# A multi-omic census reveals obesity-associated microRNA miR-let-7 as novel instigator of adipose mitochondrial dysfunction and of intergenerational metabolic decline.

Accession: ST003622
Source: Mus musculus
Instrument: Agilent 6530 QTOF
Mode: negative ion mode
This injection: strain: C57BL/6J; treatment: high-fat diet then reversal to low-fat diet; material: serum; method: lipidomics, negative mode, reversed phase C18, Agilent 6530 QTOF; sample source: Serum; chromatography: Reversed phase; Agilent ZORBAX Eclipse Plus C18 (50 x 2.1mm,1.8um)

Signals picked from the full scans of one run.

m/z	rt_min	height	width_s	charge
100.997	10.59	2.2e3	6	-
138.019	10.59	1.4e3	8	-
581.024	10.59	1.4e3	6	-
353.203	10.60	1.5e3	23	-
146.970	10.60	1.3e3	26	-
777.612	10.60	1.2e3	26	-
302.999	10.60	1.1e3	8	-
240.980	10.61	1.7e3	5	-
375.178	10.61	1.3e3	8	-
195.082	10.61	1.2e3	7	-
238.995	10.62	1.4e3	7	-
553.024	10.62	1.3e3	15	-
283.031	10.62	3.3e3	192	-
520.907	10.62	1.9e3	15	-
958.965	10.62	1.5e3	6	-
142.115	10.62	1.3e3	9	-
775.610	10.63	3.3e3	18	-
233.029	10.63	2.4e3	15	-
389.029	10.63	1.9e3	18	-
202.031	10.63	1.6e3	13	-
301.007	10.63	1.5e3	37	-
826.994	10.63	1.3e3	5	-
663.012	10.63	1.2e3	23	-
367.013	10.63	1.2e3	7	-
745.009	10.63	1.1e3	3	-
276.993	10.64	2.7e3	11	-
983.004	10.64	2.3e3	74	-
240.096	10.64	1.7e3	50	-
225.993	10.64	1.3e3	12	-
364.976	10.66	1.8e3	27	-
928.832	10.66	1.1e3	22	-
220.997	10.67	1.5e3	11	-
776.613	10.67	2.2e3	18	-
297.081	10.67	1.7e3	39	-
687.003	10.67	1.4e3	46	-
581.034	10.67	1.4e3	7	-
822.788	10.68	1.2e3	6	-
920.866	10.69	1.7e3	9	1
299.145	10.69	1.7e3	9	-
192.958	10.69	1.2e3	19	-
212.099	10.69	1.2e3	6	-
656.890	10.69	1.2e3	12	-
383.010	10.70	1.3e3	7	-
307.996	10.70	1.3e3	2	-
865.020	10.70	1.3e3	36	-
531.003	10.71	2.0e3	28	-
253.029	10.71	2.0e3	8	-
423.131	10.71	1.4e3	5	-
961.033	10.71	1.2e3	6	-
449.002	10.71	2.3e3	17	-
219.005	10.71	1.5e3	5	-
282.976	10.71	1.4e3	5	-
946.887	10.71	1.2e3	3	1
447.029	10.72	2.3e3	10	-
171.097	10.72	1.2e3	8	-
253.033	10.73	1.8e3	2	-
155.000	10.74	3.2e3	23	-
221.001	10.74	1.6e3	7	-
469.201	10.74	1.5e3	20	-
376.100	10.75	2.0e3	12	-
441.002	10.75	1.8e3	4	-
745.005	10.75	1.2e3	7	-
464.135	10.75	1.1e3	27	-
225.021	10.76	2.1e3	7	-
340.124	10.76	1.7e3	93	-
523.001	10.76	1.7e3	21	-
478.988	10.76	1.6e3	10	-
203.100	10.76	1.2e3	13	-
367.007	10.76	1.1e3	11	-
421.160	10.76	1.4e3	3	-
529.033	10.77	1.6e3	3	-
274.961	10.77	1.1e3	9	-
605.000	10.78	1.4e3	24	-
711.015	10.78	1.2e3	19	-
159.076	10.79	2.2e3	35	-
449.006	10.79	1.8e3	18	-
859.004	10.79	1.3e3	20	-
239.000	10.80	1.4e3	25	-
580.394	10.80	1.3e3	63	-
717.028	10.80	1.1e3	24	-
447.021	10.81	2.2e3	6	-
389.027	10.81	1.6e3	4	-
225.018	10.81	1.6e3	2	-
299.141	10.81	1.4e3	4	-
529.020	10.81	1.4e3	2	-
160.060	10.81	1.2e3	10	-
138.018	10.81	1.2e3	14	-
1037.004	10.82	1.7e3	22	-
611.014	10.82	1.2e3	15	-
520.907	10.82	1.2e3	5	-
499.172	10.82	1.2e3	5	-
622.004	10.82	1.1e3	35	-
440.998	10.83	2.1e3	72	-
403.003	10.84	3.3e3	114	-
225.995	10.84	1.5e3	6	-
309.171	10.85	2.3e3	4	-
415.305	10.85	1.3e3	25	-
401.139	10.85	1.2e3	8	-
276.991	10.86	2.6e3	40	-
613.005	10.86	2.4e3	277	-
375.176	10.86	1.4e3	20	-
130.944	10.86	1.3e3	37	-
489.279	10.86	1.3e3	13	-
934.882	10.86	1.1e3	5	1
337.227	10.87	1.5e3	16	-
915.010	10.87	1.3e3	21	-
580.390	10.87	1.3e3	7	-
139.005	10.87	1.2e3	13	-
347.148	10.87	1.1e3	5	-
221.001	10.88	1.4e3	5	-
365.028	10.89	2.2e3	15	-
219.005	10.89	1.5e3	27	-
827.004	10.89	1.3e3	62	-
982.996	10.90	1.6e3	5	-
301.007	10.90	1.5e3	4	-
225.998	10.90	1.3e3	4	-
274.962	10.90	1.3e3	11	-
930.982	10.90	1.2e3	14	-
382.135	10.91	1.2e3	8	-
554.009	10.91	1.1e3	57	-
212.099	10.91	1.1e3	8	-
364.977	10.91	2.0e3	38	-
421.156	10.91	1.9e3	7	-
238.996	10.91	1.7e3	16	-
593.024	10.91	1.2e3	7	-
202.031	10.92	1.5e3	10	-
403.114	10.92	1.3e3	2	-
447.027	10.93	2.4e3	12	-
553.030	10.94	1.4e3	24	-
472.001	10.94	1.3e3	5	-
529.019	10.94	1.3e3	6	-
859.010	10.94	1.2e3	7	-
155.027	10.95	1.9e3	4	-
472.006	10.95	1.4e3	31	-
464.138	10.95	1.1e3	3	-
520.966	10.95	1.8e3	6	-
240.096	10.95	1.8e3	17	-
352.211	10.95	1.6e3	25	-
212.096	10.95	1.3e3	4	-
520.958	10.96	1.9e3	13	-
421.162	10.97	2.0e3	3	-
523.001	10.97	1.7e3	35	-
529.013	10.97	1.6e3	9	-
693.006	10.97	1.1e3	14	-
403.003	10.98	2.9e3	6	-
113.070	10.98	2.8e3	9	-
100.999	10.98	2.0e3	5	-
478.989	10.98	1.5e3	12	-
297.147	10.99	1.1e3	11	-
220.997	11.00	1.6e3	2	-
553.025	11.00	1.3e3	4	-
387.201	11.00	2.2e3	5	-
744.997	11.00	1.3e3	4	-
363.247	11.00	1.2e3	6	-
430.971	11.00	1.1e3	10	-
217.121	11.01	2.5e3	4	-
469.204	11.01	1.5e3	4	-
381.227	11.01	1.3e3	9	-
769.005	11.01	1.1e3	4	-
288.019	11.03	2.6e3	4	-
471.023	11.03	1.4e3	3	-
397.224	11.03	1.2e3	71	-
464.132	11.03	1.1e3	6	-
384.936	11.03	1.1e3	7	-
611.011	11.04	1.2e3	10	-
915.000	11.05	1.4e3	4	-
403.120	11.05	1.3e3	6	-
401.134	11.05	1.2e3	9	-
156.027	11.05	1.2e3	18	-
848.984	11.05	1.3e3	63	-
146.969	11.05	1.1e3	13	-
948.896	11.06	1.7e3	7	1
181.069	11.06	1.5e3	21	-
604.996	11.06	1.4e3	2	-
303.000	11.07	1.3e3	56	-
551.216	11.07	1.1e3	9	-
307.998	11.08	1.4e3	14	-
274.965	11.08	1.1e3	8	-
155.004	11.09	3.0e3	6	-
520.966	11.09	2.0e3	22	-
159.076	11.10	2.5e3	17	-
307.026	11.10	1.9e3	44	-
376.100	11.10	2.6e3	20	-
469.273	11.10	1.2e3	5	-
422.991	11.10	1.1e3	6	-
1037.018	11.11	1.7e3	4	-
202.033	11.11	1.6e3	3	-
383.011	11.11	1.3e3	60	-
212.098	11.11	1.1e3	12	-
253.035	11.12	1.8e3	5	-
948.999	11.12	1.3e3	11	-
472.004	11.12	1.3e3	9	-
745.003	11.12	1.2e3	6	-
663.022	11.13	1.2e3	10	-
288.015	11.14	2.5e3	9	-
441.001	11.14	1.6e3	7	-
605.001	11.14	1.5e3	12	-
635.028	11.14	1.4e3	35	-
469.204	11.15	1.7e3	5	-
422.996	11.15	1.4e3	40	-
